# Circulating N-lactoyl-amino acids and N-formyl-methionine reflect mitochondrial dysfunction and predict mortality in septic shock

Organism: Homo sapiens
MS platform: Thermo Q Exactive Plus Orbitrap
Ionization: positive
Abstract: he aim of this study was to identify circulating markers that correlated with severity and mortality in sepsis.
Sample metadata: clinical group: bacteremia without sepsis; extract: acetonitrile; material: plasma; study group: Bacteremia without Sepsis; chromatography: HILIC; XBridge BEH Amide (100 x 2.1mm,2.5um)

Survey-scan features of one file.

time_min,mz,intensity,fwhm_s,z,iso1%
3.72,285.047,8.8e5,21,-,-
3.72,497.059,8.8e5,12,-,-
3.72,147.076,8.4e5,6,-,-
3.72,442.059,6.5e5,21,-,-
3.72,707.076,6.0e5,24,1,8
3.72,136.076,5.7e5,6,-,-
3.72,395.047,5.7e5,22,-,-
3.72,283.050,5.3e5,21,-,-
3.72,450.048,5.2e5,22,-,-
3.72,287.044,4.9e5,21,-,-
3.72,552.060,4.8e5,20,-,-
3.72,389.056,4.8e5,22,-,-
3.72,124.039,4.3e5,12,1,9
3.72,554.057,4.0e5,20,1,55
3.72,553.059,4.0e5,21,-,-
3.72,503.050,3.7e5,14,-,-
3.72,266.116,3.5e5,6,-,-
3.72,721.055,3.5e5,26,-,-
3.72,551.061,3.1e5,21,-,-
3.72,495.062,3.1e5,11,-,-
3.72,79.228,2.9e5,22,-,-
3.72,152.034,2.6e5,6,-,-
3.72,605.062,2.4e5,12,-,-
3.72,79.006,2.3e5,22,-,-
3.72,550.062,2.3e5,20,-,-
3.72,79.450,2.2e5,22,-,-
3.72,607.058,2.0e5,25,1,30
3.72,660.063,2.0e5,14,-,-
3.72,101.071,1.8e5,12,-,-
3.72,658.066,1.8e5,11,-,-
3.72,205.064,1.7e5,6,-,-
3.72,445.054,1.7e5,17,-,-
3.72,304.129,1.6e5,5,-,-
3.72,289.041,1.5e5,22,-,-
3.72,452.045,1.4e5,20,-,-
3.72,662.061,1.3e5,25,-,-
3.72,505.048,1.1e5,19,-,-
3.72,79.672,1.1e5,6,-,-
3.72,352.085,9.4e4,7,-,-
3.72,694.383,9.1e4,5,-,-
3.72,723.052,8.7e4,21,-,-
3.72,271.227,8.5e4,17,-,-
3.72,166.086,7.6e4,11,-,-
3.72,449.047,7.4e4,16,-,-
3.72,111.044,6.9e4,16,-,-
3.72,498.056,6.5e4,12,-,-
3.72,420.550,6.2e4,20,-,-
3.72,103.050,6.0e4,17,-,-
3.72,167.107,5.9e4,12,-,-
3.72,71.037,5.7e4,16,-,-
3.72,194.070,5.5e4,15,-,-
3.72,554.556,5.4e4,11,-,-
3.72,549.065,5.3e4,24,-,-
3.72,120.081,5.1e4,13,-,-
3.72,313.545,5.0e4,12,-,-
3.72,548.065,4.9e4,10,-,-
3.72,611.052,4.7e4,11,-,-
3.72,155.081,4.7e4,32,-,-
3.72,502.051,4.5e4,11,-,-
3.72,113.046,4.4e4,16,-,-
3.72,79.894,4.3e4,21,-,-
3.72,113.023,4.2e4,7,-,-
3.74,304.212,1.1e6,8,1,18
3.74,393.050,1.1e6,22,-,-
3.74,118.123,6.9e5,30,-,-
3.74,144.066,6.4e5,15,1,12
3.74,127.050,5.7e5,12,1,11
3.74,243.134,4.1e5,10,1,13
3.74,240.102,3.8e5,8,1,17
3.74,181.038,3.6e5,21,-,-
3.74,114.055,3.6e5,16,-,-
3.74,159.076,2.9e5,11,-,-
3.74,76.039,2.9e5,13,-,-
3.74,160.097,2.4e5,6,-,-
3.74,128.046,2.1e5,13,-,-
3.74,397.044,1.9e5,22,-,-
3.74,126.022,1.7e5,6,-,-
3.74,232.043,1.7e5,22,-,-
3.74,874.074,1.6e5,17,-,-
3.74,141.066,1.5e5,13,-,-
3.74,224.092,1.5e5,5,-,-
3.74,102.055,1.4e5,21,-,-
3.74,230.046,1.3e5,24,-,-
3.74,98.060,1.2e5,18,-,-
3.74,100.039,1.1e5,17,-,-
3.74,131.082,8.8e4,15,-,-
3.74,145.061,7.5e4,10,-,-
3.74,168.033,6.9e4,7,-,-
3.74,272.186,6.7e4,8,-,-
3.74,518.202,6.7e4,5,-,-
3.74,93.065,6.5e4,23,-,-
3.74,713.566,6.3e4,10,1,62
3.74,154.050,6.2e4,18,-,-
3.74,180.065,5.6e4,13,-,-
3.74,877.070,5.4e4,22,-,-
3.74,173.092,5.3e4,12,-,-
3.74,161.092,5.1e4,10,-,-
3.74,140.045,4.6e4,12,-,-
3.74,137.060,4.5e4,15,-,-
3.74,105.034,4.3e4,10,-,-
3.74,151.075,4.2e4,19,-,-
3.76,113.060,7.4e5,5,-,-
3.76,188.128,4.5e5,5,-,-
3.76,146.081,3.7e5,5,-,-
3.76,142.123,2.6e5,6,-,-
3.76,169.061,2.4e5,11,-,-
3.76,576.109,2.3e5,6,-,-
3.76,445.595,2.0e5,12,2,51
3.76,128.071,1.6e5,19,-,-
3.76,138.055,1.4e5,13,-,-
3.76,153.041,1.4e5,12,-,-
3.76,186.076,1.4e5,7,-,-
3.76,169.050,1.3e5,6,-,-
3.76,120.011,1.2e5,28,-,-
3.76,168.066,1.1e5,12,-,-
3.76,255.098,1.1e5,4,-,-
3.76,152.071,1.0e5,38,-,-
3.76,126.055,1.0e5,14,-,-
3.76,124.112,1.0e5,5,-,-
3.76,157.061,1.0e5,8,-,-
3.76,153.091,9.9e4,8,-,-
3.76,361.166,9.9e4,8,-,-
3.76,90.055,9.8e4,19,-,-
3.76,108.081,9.8e4,10,-,-
3.76,269.059,8.8e4,8,-,-
3.76,152.107,8.4e4,4,-,-
3.76,107.086,8.4e4,13,-,-
3.76,222.097,7.5e4,6,-,-
3.76,174.076,7.4e4,8,-,-
3.76,125.096,6.7e4,6,-,-
3.76,217.107,6.6e4,16,-,-
3.76,362.108,6.0e4,6,-,-
3.76,154.061,5.6e4,27,-,-
3.76,301.118,5.5e4,13,-,-
3.76,238.107,5.4e4,5,-,-
3.76,198.062,4.3e4,5,-,-
3.78,430.295,7.5e5,6,1,32
3.78,448.306,6.9e5,6,1,33
3.78,483.343,4.7e5,6,1,27
3.78,271.092,3.8e5,7,1,16
3.78,412.284,3.0e5,6,-,-
3.78,182.048,2.1e5,5,-,-
3.78,175.071,2.0e5,7,-,-
3.78,258.170,1.8e5,10,-,-
3.78,488.191,1.4e5,11,-,-
3.78,142.098,1.1e5,7,-,-
3.78,187.097,1.0e5,11,-,-
3.78,190.107,6.9e4,31,-,-
3.78,230.102,6.1e4,5,-,-
3.78,102.066,4.9e4,7,-,-
3.80,121.028,5.0e5,6,-,-
3.80,254.220,4.5e5,7,-,-
3.80,85.028,2.5e5,8,-,-
3.80,75.055,1.9e5,74,-,-
3.80,196.061,1.8e5,6,-,-
3.80,256.224,1.6e5,7,-,-
3.80,286.139,1.5e5,7,-,-
3.80,323.171,1.4e5,16,-,-
3.80,155.070,7.4e4,34,-,-
3.80,184.061,5.7e4,5,-,-
3.80,97.028,5.4e4,12,-,-
3.80,274.147,5.1e4,5,-,-
3.80,97.076,4.5e4,28,-,-
3.80,179.093,4.2e4,5,-,-
3.82,244.066,4.0e5,5,-,-
3.82,180.102,3.1e5,8,-,-
3.82,472.196,2.9e5,8,1,33
3.82,432.129,2.8e5,6,-,-
3.82,204.087,2.4e5,10,-,-
3.82,150.113,1.2e5,5,-,-
3.82,132.102,8.4e4,7,-,-
3.82,496.340,6.6e4,6,-,-
3.82,254.059,6.1e4,5,-,-
3.82,194.103,5.8e4,38,-,-
3.82,239.106,5.3e4,8,-,-
3.82,210.076,5.0e4,7,-,-
3.82,290.105,4.7e4,7,-,-
3.82,206.067,4.6e4,39,-,-
3.82,175.108,4.6e4,6,-,-
3.84,122.081,1.1e6,8,-,-
3.84,80.948,6.9e5,6,-,-
3.84,83.086,4.5e5,6,-,-
3.84,100.022,3.4e5,6,-,-
3.84,99.055,2.4e5,43,-,-
3.84,231.134,2.1e5,5,-,-
3.84,266.139,1.7e5,6,-,-
3.84,143.016,1.6e5,5,-,-
3.84,144.982,1.5e5,16,-,-
3.84,221.092,1.4e5,8,-,-
3.84,189.069,1.3e5,8,-,-
3.84,156.077,1.2e5,10,-,-
3.84,408.180,1.1e5,11,-,-
3.84,89.035,1.1e5,8,-,-
3.84,287.100,1.1e5,8,-,-
3.84,182.081,8.6e4,19,-,-
3.84,120.066,8.4e4,11,-,-
3.84,203.081,7.5e4,11,-,-
3.84,180.087,7.2e4,5,-,-
3.84,170.970,7.0e4,8,-,-
3.84,312.155,5.9e4,16,-,-
3.84,258.818,5.7e4,11,-,-
3.84,170.093,4.6e4,7,-,-
3.84,275.095,4.4e4,5,-,-
3.84,226.107,4.3e4,32,-,-
3.86,119.086,9.2e5,4,-,-
3.86,70.198,7.1e5,5,-,-
3.86,360.967,6.5e5,5,-,-
3.86,162.055,4.7e5,5,-,-
3.86,269.088,4.5e5,5,-,-
3.86,82.945,4.1e5,12,-,-
3.86,337.142,3.6e5,10,-,-
3.86,190.081,3.5e5,5,-,-
3.86,298.115,3.0e5,6,-,-
3.86,96.922,2.6e5,12,-,-
3.86,645.818,2.5e5,5,-,-
3.86,546.098,2.0e5,4,-,-
3.86,73.313,1.9e5,4,-,-
3.86,166.072,1.8e5,7,-,-
3.86,198.862,1.5e5,7,-,-
3.86,220.108,1.3e5,11,-,-
3.86,196.865,1.3e5,12,-,-
3.86,248.040,1.2e5,7,-,-
3.86,281.186,1.1e5,7,-,-
3.86,254.824,9.9e4,7,-,-
3.86,256.821,9.8e4,13,-,-
3.86,302.196,9.7e4,11,-,-
3.86,488.298,9.7e4,7,-,-
3.86,138.906,9.1e4,12,-,-
3.86,98.071,9.0e4,37,-,-
3.86,128.107,8.6e4,13,-,-
3.86,167.045,7.5e4,7,-,-
3.86,364.142,7.0e4,12,-,-
3.86,187.144,7.0e4,5,-,-
3.86,299.139,6.9e4,12,-,-
3.86,89.071,6.9e4,40,-,-
3.86,112.896,6.7e4,12,-,-
3.86,787.602,6.6e4,10,-,-
3.86,314.779,6.4e4,12,-,-
3.86,330.123,6.0e4,11,-,-
3.86,140.904,5.8e4,13,-,-
3.86,173.103,5.8e4,11,-,-
3.86,170.081,5.7e4,20,-,-
3.86,143.082,5.6e4,43,-,-
3.86,277.208,5.1e4,8,-,-
3.86,142.061,4.9e4,36,-,-
3.86,316.776,4.8e4,6,-,-
3.86,117.066,4.5e4,23,-,-
3.86,346.132,4.3e4,8,-,-
3.88,636.759,1.2e6,7,1,14
3.88,74.757,6.5e5,5,-,-
3.88,530.104,5.9e5,6,1,16
3.88,440.214,4.0e5,6,1,32
3.88,436.244,3.9e5,6,1,19
3.88,727.835,2.3e5,5,-,-
3.88,652.733,2.2e5,7,-,-
3.88,687.866,1.9e5,5,-,-
3.88,646.415,1.7e5,6,-,-
3.88,134.060,1.6e5,5,-,-
3.88,271.075,1.4e5,5,-,-
3.88,92.058,1.0e5,8,-,-
3.88,718.022,8.3e4,10,-,-
3.88,701.844,6.6e4,5,-,-
3.88,178.123,5.9e4,13,-,-
3.90,119.086,1.3e6,6,1,9
3.90,173.130,1.0e6,8,-,-
3.90,155.107,9.2e5,8,1,9
3.90,109.101,8.6e5,8,1,10
3.90,93.070,4.1e5,8,-,-
3.90,87.432,2.8e5,5,-,-
3.90,87.319,2.8e5,5,-,-
3.90,518.177,2.0e5,6,-,-
3.90,443.196,2.0e5,6,-,-
3.90,658.741,1.5e5,7,-,-
3.90,110.096,1.5e5,7,-,-
3.90,315.045,1.1e5,5,-,-
3.90,81.070,1.1e5,10,-,-
3.90,195.149,1.0e5,6,-,-
3.90,294.052,9.7e4,7,-,-
3.90,291.070,8.8e4,6,-,-
3.90,112.112,8.4e4,8,-,-
3.90,71.049,7.5e4,6,-,-
3.90,126.128,7.3e4,6,-,-
3.90,106.065,7.1e4,5,-,-
3.90,716.024,6.6e4,7,-,-
3.90,196.133,6.5e4,7,-,-
3.90,70.749,5.9e4,5,-,-
3.90,189.087,5.6e4,8,-,-
3.90,82.053,5.0e4,19,-,-
3.92,365.241,5.9e5,6,1,23
3.92,216.097,5.4e5,6,-,-
3.92,235.142,4.4e5,6,1,13
3.92,332.014,2.1e5,6,-,-
3.92,136.112,1.7e5,4,-,-
3.92,125.071,1.6e5,20,-,-
3.92,334.011,1.4e5,6,-,-
3.92,252.074,1.3e5,6,-,-
3.92,508.268,1.2e5,6,-,-
3.92,312.029,1.1e5,6,-,-
3.92,98.919,9.8e4,13,-,-
3.92,274.056,9.3e4,6,-,-
3.92,637.442,9.0e4,5,-,-
3.92,347.988,6.3e4,6,-,-
3.92,314.147,5.7e4,24,-,-
3.92,178.035,5.2e4,25,-,-
3.94,230.186,5.0e5,7,1,15
3.94,263.103,3.9e5,7,1,14
3.94,237.087,3.2e5,5,-,-
3.94,172.159,2.9e5,8,-,-
3.94,434.228,2.6e5,5,1,24
3.94,527.260,2.1e5,5,-,-
3.94,310.033,1.9e5,6,-,-
3.94,356.134,1.7e5,5,-,-
3.94,285.192,6.1e4,5,-,-
3.94,162.076,5.9e4,24,-,-
3.94,123.055,5.0e4,25,-,-
3.96,172.055,1.4e5,8,-,-
3.96,285.084,1.1e5,5,-,-
3.96,220.119,6.5e4,11,-,-
3.96,138.091,6.0e4,10,-,-
3.96,313.101,5.4e4,9,-,-
3.96,93.021,4.9e4,42,-,-
3.96,392.288,4.6e4,38,-,-
3.98,80.948,6.9e5,6,-,-
3.98,100.076,4.9e5,6,-,-
3.98,174.113,2.6e5,6,-,-
3.98,180.065,1.3e5,5,-,-
3.98,428.181,9.9e4,7,-,-
3.98,195.113,7.5e4,5,-,-
3.98,238.071,7.4e4,6,-,-
3.98,300.180,6.5e4,7,-,-
4.00,86.096,8.1e5,5,-,-
4.00,73.076,1.9e5,5,-,-
4.00,160.133,6.5e4,6,-,-
4.02,74.096,5.6e5,20,-,-
4.02,307.020,2.6e5,5,-,-
4.02,104.992,2.5e5,12,-,-
4.02,87.055,2.5e5,7,-,-
4.02,476.337,9.9e4,7,1,27
4.02,195.088,6.4e4,6,-,-
4.02,251.128,5.8e4,5,-,-
4.02,163.123,5.2e4,9,-,-
4.02,181.097,4.9e4,5,-,-
4.04,244.154,1.2e6,7,1,12
4.04,146.060,9.5e5,4,-,-
4.04,118.065,6.2e5,7,-,-
4.04,265.035,3.2e5,7,-,-
4.04,175.086,1.8e5,5,-,-
4.04,533.091,1.2e5,5,-,-
4.06,114.055,5.2e5,18,-,-
4.06,475.133,4.8e5,7,1,30
4.06,701.204,4.6e5,5,-,-
4.06,157.076,3.4e5,6,-,-
4.06,675.352,2.6e5,5,-,-
4.06,679.222,2.4e5,5,-,-
4.06,115.054,1.6e5,4,-,-
4.06,200.997,1.0e5,14,-,-
4.08,132.081,1.1e6,7,-,-
4.08,130.065,6.9e5,7,-,-
4.08,431.169,6.1e5,6,1,25
4.08,206.095,5.7e5,6,-,-
4.08,170.060,3.7e5,6,-,-
4.08,143.073,3.4e5,5,-,-
4.08,117.057,3.2e5,7,-,-
4.08,200.140,2.6e5,13,-,-
4.08,189.068,2.3e5,5,-,-
4.08,651.371,2.3e5,10,-,-
4.08,160.076,2.1e5,7,-,-
4.08,338.150,1.7e5,6,-,-
4.08,380.256,1.5e5,21,-,-
4.08,142.065,1.3e5,5,-,-
4.08,221.092,1.2e5,5,-,-
4.08,99.067,9.9e4,37,-,-
4.08,467.152,9.5e4,7,-,-
4.08,301.151,9.4e4,12,-,-
4.08,96.044,8.0e4,16,-,-
4.08,462.197,7.4e4,8,-,-
4.10,77.038,7.5e5,5,-,-
4.10,79.054,4.0e5,5,-,-
4.10,74.024,2.3e5,6,-,-
4.10,119.073,2.1e5,6,-,-
4.10,229.155,1.3e5,8,-,-
4.10,110.071,1.1e5,12,-,-
4.10,395.195,1.0e5,21,-,-
4.10,291.031,1.0e5,13,-,-
4.10,779.853,7.9e4,6,-,-
4.10,95.060,5.1e4,8,-,-
4.12,207.113,8.0e5,7,-,-
4.12,93.070,6.5e5,6,-,-
4.12,436.122,4.5e5,6,1,34
4.12,102.046,4.4e5,6,1,16
4.12,164.925,3.9e5,3,-,-
4.12,148.076,3.6e5,7,-,-
4.12,167.260,3.4e5,7,-,-
4.12,105.070,2.8e5,7,-,-
4.12,198.062,2.5e5,7,-,-
4.12,337.142,2.3e5,16,-,-
4.12,287.160,2.2e5,8,-,-
4.12,175.119,1.8e5,9,-,-
4.12,786.599,1.8e5,14,-,-
4.12,176.139,1.7e5,18,-,-
